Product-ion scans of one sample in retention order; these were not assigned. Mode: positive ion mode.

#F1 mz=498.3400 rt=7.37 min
strong (>30%): 184.0842 479.3709
medium (5-30%): 185.0312 480.2566

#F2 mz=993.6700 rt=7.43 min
strong (>30%): 104.1067 184.0732 496.3393 497.3425 498.3452
medium (5-30%): 105.1100 185.0767 478.3287 479.3325 480.3354

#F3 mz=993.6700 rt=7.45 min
strong (>30%): 496.2783 497.2687 498.2469
medium (5-30%): 478.2938 479.2729 480.2637 511.3019 599.3672 600.3718 601.3524

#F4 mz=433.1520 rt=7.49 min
strong (>30%): 279.0649 335.1207 377.0290
medium (5-30%): 215.0668 222.9814 244.9433 271.1930 320.9787

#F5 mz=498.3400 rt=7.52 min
strong (>30%): 104.1067 184.0730 185.0766
medium (5-30%): 105.1099 186.0773 480.3341 498.3452

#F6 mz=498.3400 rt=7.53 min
strong (>30%): 183.9868 479.2994 480.2844
medium (5-30%): 104.0493 105.0927 184.9797 185.9927 478.4321

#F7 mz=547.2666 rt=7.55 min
strong (>30%): 104.1067 184.0730
medium (5-30%): 105.1099 185.0767 528.3438
weak (<5%): 399.3274 529.3471

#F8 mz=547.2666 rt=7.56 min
strong (>30%): 184.0370 528.3541 529.3733
medium (5-30%): 399.2949 433.2955 487.2756 491.1020 511.4946 530.3947
weak (<5%): 417.3351

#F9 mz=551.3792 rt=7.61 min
strong (>30%): 104.1068 492.3073
medium (5-30%): 146.9817 551.3812

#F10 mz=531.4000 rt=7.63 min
strong (>30%): 104.1067 184.0731 185.0767 531.4037
medium (5-30%): 105.1099 186.0774 513.3936
weak (<5%): 512.3901

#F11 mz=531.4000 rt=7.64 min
strong (>30%): 184.0223 512.3330 513.3272
medium (5-30%): 184.9900 186.0101
weak (<5%): 511.3360

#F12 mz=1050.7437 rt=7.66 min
strong (>30%): 104.1068 184.0733 522.3551 529.3993
medium (5-30%): 504.3449 511.3890

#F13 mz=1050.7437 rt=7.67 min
strong (>30%): 522.3377 529.3776
medium (5-30%): 504.3282 511.3853 536.3360 543.3915 625.4012 632.4175
weak (<5%): 528.5397

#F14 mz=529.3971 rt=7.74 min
strong (>30%): 104.1067 184.0731
medium (5-30%): 105.1100 185.0767 512.3917

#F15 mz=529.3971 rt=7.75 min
strong (>30%): 184.0501 512.3988
medium (5-30%): 185.0567 511.3983

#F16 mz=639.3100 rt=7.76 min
strong (>30%): 583.2481
medium (5-30%): 394.0897 395.0908 526.1827 527.1854 582.2453 639.3116

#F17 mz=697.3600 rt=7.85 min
strong (>30%): 637.1926
medium (5-30%): 638.3663 678.5247
weak (<5%): 639.3222

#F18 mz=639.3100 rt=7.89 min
strong (>30%): 583.2480
medium (5-30%): 394.0889 395.0910 526.1831 527.1852 582.2455 639.3112

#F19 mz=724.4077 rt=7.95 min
strong (>30%): 637.3349 706.2958 707.4260
medium (5-30%): 371.2141 621.2268 665.4257 666.6034 674.7894 679.4603 689.4538

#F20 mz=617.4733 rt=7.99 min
strong (>30%): 337.1965 339.1850
medium (5-30%): 338.1518 599.3804

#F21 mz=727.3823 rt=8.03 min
strong (>30%): 369.1822 613.2676 669.3311
medium (5-30%): 557.2036

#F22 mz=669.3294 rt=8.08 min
strong (>30%): 369.1826 557.2060 613.2689 669.3317
medium (5-30%): 181.0261 245.0938 283.1093 313.1200

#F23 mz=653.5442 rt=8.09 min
strong (>30%): 184.0732 185.0768 375.2763 477.7523 612.3504
medium (5-30%): 109.0647 186.0801 310.2451 425.2691 497.2166

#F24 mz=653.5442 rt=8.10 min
strong (>30%): 373.2274 481.4169 533.3739 535.0075 593.3997 595.4942 598.4742 635.4642 637.2975
medium (5-30%): 375.3241

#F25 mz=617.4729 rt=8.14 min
strong (>30%): 337.2530 339.2989
medium (5-30%): 532.2946

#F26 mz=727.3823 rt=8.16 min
strong (>30%): 369.1818 613.2675 669.3319
medium (5-30%): 101.8588 202.9581 281.9478 283.1104 435.4117 449.3287 557.2049

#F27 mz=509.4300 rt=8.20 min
strong (>30%): 492.3060
medium (5-30%): 184.0501 356.2433 478.4087
weak (<5%): 154.1931

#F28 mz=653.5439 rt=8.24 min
strong (>30%): 184.0734 185.0742 373.1935 474.2645 511.2685
medium (5-30%): 129.1108 222.7806 230.9873 301.7150 360.9529

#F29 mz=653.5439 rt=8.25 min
strong (>30%): 373.2310 595.4518 635.4672
medium (5-30%): 371.1915 511.2695 533.3140 571.4398 593.3701 609.3777 636.4313

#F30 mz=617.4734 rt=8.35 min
strong (>30%): 337.1855 339.1870
medium (5-30%): 599.3824
weak (<5%): 335.1107 338.2103

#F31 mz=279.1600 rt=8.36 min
strong (>30%): 148.9542 204.9985 261.1925
medium (5-30%): 95.0266 109.0425 123.0368 137.1193 209.2003 223.1670 243.2195

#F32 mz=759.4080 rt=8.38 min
strong (>30%): 401.2081
medium (5-30%): 164.9205 184.0731 241.0623 245.0934 639.4588 677.4027 701.3564
weak (<5%): 371.1975

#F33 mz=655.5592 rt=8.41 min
strong (>30%): 375.1815 377.1972
medium (5-30%): 262.0461 301.2115 357.1719 373.1642 393.1962 395.2063 599.2586 637.4089

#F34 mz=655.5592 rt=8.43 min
strong (>30%): 373.2708 375.1816 637.3583
medium (5-30%): 262.2042 301.2455 377.3363 570.3130 573.4127 597.3837 638.4247

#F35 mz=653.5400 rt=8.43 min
strong (>30%): 373.1889
medium (5-30%): 106.9212 194.1044 257.7171 361.3239 371.3625 418.0228 444.4538

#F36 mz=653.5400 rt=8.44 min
strong (>30%): 373.1427 595.2925 636.2778
medium (5-30%): 569.2323 593.3296 594.2590 617.3322 621.3746 635.3447
weak (<5%): 596.1863

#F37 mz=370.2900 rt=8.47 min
strong (>30%): 123.0516 154.0692
medium (5-30%): 81.0714 98.0743 199.1142 217.2660 339.3429
weak (<5%): 243.0464

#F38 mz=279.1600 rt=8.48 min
strong (>30%): 148.9456 205.0191 261.2151
medium (5-30%): 95.0507 109.0259 123.0090 137.0284 209.1058 223.1190 243.1696

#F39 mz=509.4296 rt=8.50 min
strong (>30%): 356.1833
medium (5-30%): 154.0346 478.2650 491.4066
weak (<5%): 448.1512

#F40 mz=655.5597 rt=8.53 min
strong (>30%): 301.2105 375.1812
medium (5-30%): 104.9922 377.1992 395.2060 491.5650 495.2700 541.7269 573.4120 624.8415

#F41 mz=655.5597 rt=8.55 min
strong (>30%): 301.1203 373.1581 375.1443 573.4478 637.4650
medium (5-30%): 377.1636 524.3244 597.3135 599.1536 638.3385

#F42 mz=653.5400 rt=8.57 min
strong (>30%): 373.1882
medium (5-30%): 95.9802 151.1423 233.2178 240.8320 270.2470 308.8181
weak (<5%): 200.2331 247.8559 608.7971

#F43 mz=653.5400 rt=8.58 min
strong (>30%): 373.1451
medium (5-30%): 568.9655 595.4734 597.2457 635.3842 636.4004
weak (<5%): 529.3744 530.6387 537.7000 617.4017

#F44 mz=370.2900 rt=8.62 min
strong (>30%): 123.0145 355.0171
medium (5-30%): 95.0436 148.9578 154.1245 161.1112 199.1393 257.1606 339.2040
weak (<5%): 234.2939

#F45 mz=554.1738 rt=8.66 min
strong (>30%): 371.0631 536.4768 537.4318
medium (5-30%): 295.3084 297.3280 314.2589 496.4235 518.5200 519.3052 535.5464

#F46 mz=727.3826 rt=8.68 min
strong (>30%): 667.4176 669.3313 691.3609
medium (5-30%): 245.1095 470.3301 546.3810 613.1462 668.4445 686.4367 709.4808

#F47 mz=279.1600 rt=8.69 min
strong (>30%): 149.0369 204.9788 261.1726
medium (5-30%): 95.0827 123.0201 137.0464 165.0736 209.1057 223.1093 243.2243

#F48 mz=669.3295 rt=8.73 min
strong (>30%): 369.1823 557.2055 613.2684 669.3309
medium (5-30%): 181.0259 245.0936 283.1090 313.1198

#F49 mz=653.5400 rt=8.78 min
strong (>30%): 373.1877
medium (5-30%): 371.1733 391.2029
weak (<5%): 529.3773

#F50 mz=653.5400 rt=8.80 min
strong (>30%): 373.1228
medium (5-30%): 283.2495 321.1951 371.2469 529.2701 595.3128 635.4839 636.3738
weak (<5%): 511.3513

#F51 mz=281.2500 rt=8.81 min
strong (>30%): 245.1756 263.2008
medium (5-30%): 97.0541 111.0730 125.0427 155.0421 179.1874 193.1253 197.0841 221.1955

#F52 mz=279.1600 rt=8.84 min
strong (>30%): 205.0206
medium (5-30%): 95.1069 123.0672 137.1560 148.9624 151.0667 209.1549 243.2000 261.2327
weak (<5%): 109.0307

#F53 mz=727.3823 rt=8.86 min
strong (>30%): 327.2198 485.2376 642.3958 668.2790 669.4847 670.2682 691.4672 709.3546 710.1696
medium (5-30%): 645.3984

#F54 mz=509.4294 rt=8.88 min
strong (>30%): 356.2021
medium (5-30%): 154.0272 449.2880 478.2671 491.1557
weak (<5%): 357.1470

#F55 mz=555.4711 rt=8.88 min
strong (>30%): 104.1069 264.2688 510.3435 537.4357 537.5643 538.3726
medium (5-30%): 179.1414 262.0131 313.8103 354.1777

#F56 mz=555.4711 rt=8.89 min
strong (>30%): 537.3445 538.3834
medium (5-30%): 317.2170 435.3865 495.3538 497.3499 510.3423 519.3961 526.3026
weak (<5%): 520.4116

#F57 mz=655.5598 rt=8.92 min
strong (>30%): 104.1067 184.0730 524.3701
medium (5-30%): 506.3575
weak (<5%): 375.1848

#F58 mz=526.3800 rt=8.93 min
strong (>30%): 104.1067 184.0731 185.0767
medium (5-30%): 105.1099 186.0774 508.3657 526.3766
weak (<5%): 507.3637

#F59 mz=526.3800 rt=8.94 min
strong (>30%): 183.9765 507.2727 508.2491
medium (5-30%): 184.9914

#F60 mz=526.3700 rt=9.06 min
strong (>30%): 104.1066 184.0730 185.0766 526.3764
medium (5-30%): 105.1099 186.0774 508.3658

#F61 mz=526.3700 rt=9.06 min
strong (>30%): 508.3109
medium (5-30%): 183.9875 184.9932 185.9740 507.3209

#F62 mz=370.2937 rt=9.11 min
strong (>30%): 123.0541 154.0810 370.2890
medium (5-30%): 81.0274 98.0878 199.0311 217.0479 311.3654 339.3578
weak (<5%): 95.0041

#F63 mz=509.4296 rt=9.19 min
strong (>30%): 356.2101
medium (5-30%): 154.0764 478.3170 491.3498

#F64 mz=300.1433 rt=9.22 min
strong (>30%): 146.0309 240.1945 282.0650 283.2224
medium (5-30%): 186.1512 187.1114 199.1574 243.1846 244.1913 284.0978

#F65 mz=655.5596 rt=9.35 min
strong (>30%): 375.1820 638.3066
medium (5-30%): 262.0486 294.3215 373.1642 478.9756 597.3950 599.2532 637.4135 647.8713

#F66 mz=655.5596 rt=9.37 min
strong (>30%): 638.2111
medium (5-30%): 375.2223
weak (<5%): 373.1721 599.3091

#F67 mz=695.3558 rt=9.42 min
strong (>30%): 637.4131 677.3816
medium (5-30%): 575.2686 597.3323 613.1406 634.4485 635.3576 636.2266 676.5485 678.3696

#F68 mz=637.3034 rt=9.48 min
strong (>30%): 392.9832 581.1389
medium (5-30%): 336.9265 469.0614 525.1288
weak (<5%): 200.0419 356.1451

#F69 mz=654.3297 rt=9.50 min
strong (>30%): 542.1597 598.2217 637.3034
medium (5-30%): 329.0965 330.0998 409.0634 410.0660 541.1575 597.2192

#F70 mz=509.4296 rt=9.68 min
strong (>30%): 154.0673 240.0739 356.2914
medium (5-30%): 104.0246 124.9541 180.9694 184.0161 478.3989 491.2869
weak (<5%): 241.2022

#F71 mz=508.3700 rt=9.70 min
strong (>30%): 104.0532 180.9380 240.0895
medium (5-30%): 124.9577 184.1471 449.4030 472.4018 489.4232 490.4596
weak (<5%): 325.2311

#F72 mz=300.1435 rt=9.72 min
strong (>30%): 258.1322 283.3145
medium (5-30%): 159.0776 216.0837 230.2696 240.2518 241.0977 241.9937 256.1101 265.0237

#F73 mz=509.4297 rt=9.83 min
strong (>30%): 356.2766
medium (5-30%): 154.1585 449.2982 478.3599
weak (<5%): 491.3533

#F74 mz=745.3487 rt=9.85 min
strong (>30%): 687.2880 727.5459
medium (5-30%): 183.9657 660.2326 663.4696 685.3881 686.4133 726.9344 728.5220
weak (<5%): 625.4393

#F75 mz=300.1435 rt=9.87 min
strong (>30%): 282.1965 283.2101 284.0283
medium (5-30%): 112.9632 157.1662 211.9922 226.1795 241.0939 254.1069 272.3172

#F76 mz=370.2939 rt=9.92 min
strong (>30%): 122.9755 154.0611 370.2903
medium (5-30%): 98.0756 199.0889 217.1051 281.9781 311.2253 339.2744
weak (<5%): 243.1829

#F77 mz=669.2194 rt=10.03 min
strong (>30%): 361.2198 389.3437 584.3790 609.2703 611.3755 613.1930 633.5253 637.5094 651.5150 652.5601

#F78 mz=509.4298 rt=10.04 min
strong (>30%): 356.1969
medium (5-30%): 154.1035 357.2872 449.1696 478.3224 491.3231

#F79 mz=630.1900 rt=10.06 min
strong (>30%): 223.0285 371.0901 371.9967 373.0676 447.1043 510.2328 571.4259 595.0804 612.4627
medium (5-30%): 357.0492

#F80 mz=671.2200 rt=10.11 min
strong (>30%): 390.4568 573.6269 586.3866 589.4724 611.3904 612.7855 613.5994 627.1177 652.3938 653.5817

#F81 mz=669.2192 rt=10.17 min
strong (>30%): 389.1079 611.2548 637.4064 650.6948 651.3712
medium (5-30%): 361.2351 488.4004 609.2823 613.2988 633.3468

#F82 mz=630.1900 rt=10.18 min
strong (>30%): 223.0222 371.0097 372.1479 373.0761 447.0743 545.3560 595.0160 611.6978 612.5280 613.2162

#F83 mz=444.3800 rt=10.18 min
strong (>30%): 158.0555 173.8158 341.0176 359.0237
medium (5-30%): 99.0927 228.2796 393.4797

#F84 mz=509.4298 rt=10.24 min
strong (>30%): 356.1944 478.2832
medium (5-30%): 154.0068 449.1158 491.4404

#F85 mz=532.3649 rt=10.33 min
strong (>30%): 104.1056 154.1582 166.8933 243.1235 280.7083 378.2612 379.2601 473.2949 513.4280 532.3708

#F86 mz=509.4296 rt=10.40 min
strong (>30%): 356.2367
medium (5-30%): 154.1166 478.2908 491.3842

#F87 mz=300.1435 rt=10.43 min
strong (>30%): 240.1581 282.2267 283.1691
medium (5-30%): 171.1682 199.2300 200.2170 232.1441 238.1342 264.1337 272.2058

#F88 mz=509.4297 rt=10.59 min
strong (>30%): 154.1657 356.2494
medium (5-30%): 478.3690
weak (<5%): 491.4122

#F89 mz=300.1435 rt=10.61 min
strong (>30%): 127.0989 242.1325 282.1263 283.2658
medium (5-30%): 131.0066 200.1740 214.2577 220.2427 240.1757 267.9956

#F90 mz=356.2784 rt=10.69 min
strong (>30%): 123.0367 140.0896
medium (5-30%): 156.1082 185.1344 199.1188 220.2813 281.2585 325.3976 338.3581 339.2850

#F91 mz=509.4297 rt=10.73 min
strong (>30%): 356.3173 509.4259
medium (5-30%): 154.0909 478.4193
weak (<5%): 479.3997 491.4605

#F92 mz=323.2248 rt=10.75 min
strong (>30%): 183.1265 281.2249 305.1833
medium (5-30%): 182.1885 207.2079 235.1913 263.2530 265.0845 295.3141 306.2588

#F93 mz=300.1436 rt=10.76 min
strong (>30%): 282.2377 283.3400
medium (5-30%): 107.9481 136.0188 159.9897 185.0459 198.8991 226.0857 242.1643

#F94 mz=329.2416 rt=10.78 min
strong (>30%): 186.1379 251.1107 268.2202 311.2829
medium (5-30%): 187.1473 222.0896 253.1508 269.1859 283.1632 312.3247

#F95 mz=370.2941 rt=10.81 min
strong (>30%): 123.0544 154.0674
medium (5-30%): 98.0395 199.1877 217.1527 311.2652 324.2899 339.2464
weak (<5%): 135.0839

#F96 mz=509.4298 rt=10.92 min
strong (>30%): 356.2348
medium (5-30%): 154.0782 478.3206 491.5043
weak (<5%): 357.2381

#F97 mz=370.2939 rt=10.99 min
strong (>30%): 123.0390 154.1273 370.2894
medium (5-30%): 81.0704 98.0370 199.2172 217.1143 310.3500 311.3763 339.2953

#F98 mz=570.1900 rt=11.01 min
strong (>30%): 373.0363 521.0984
medium (5-30%): 371.0994 372.1353 477.3031 478.3173 520.4493 551.1941 552.4496 553.4484

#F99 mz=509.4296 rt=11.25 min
strong (>30%): 356.2152
medium (5-30%): 154.0079 478.3259 491.3602
weak (<5%): 122.9995

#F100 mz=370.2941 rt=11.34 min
strong (>30%): 122.9931 154.0963 199.0504
medium (5-30%): 81.1109 95.1340 98.1147 217.1812 311.3223 339.0400 352.3250

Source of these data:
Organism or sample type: Homo sapiens
Acquired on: LTQ Velos ETD
Run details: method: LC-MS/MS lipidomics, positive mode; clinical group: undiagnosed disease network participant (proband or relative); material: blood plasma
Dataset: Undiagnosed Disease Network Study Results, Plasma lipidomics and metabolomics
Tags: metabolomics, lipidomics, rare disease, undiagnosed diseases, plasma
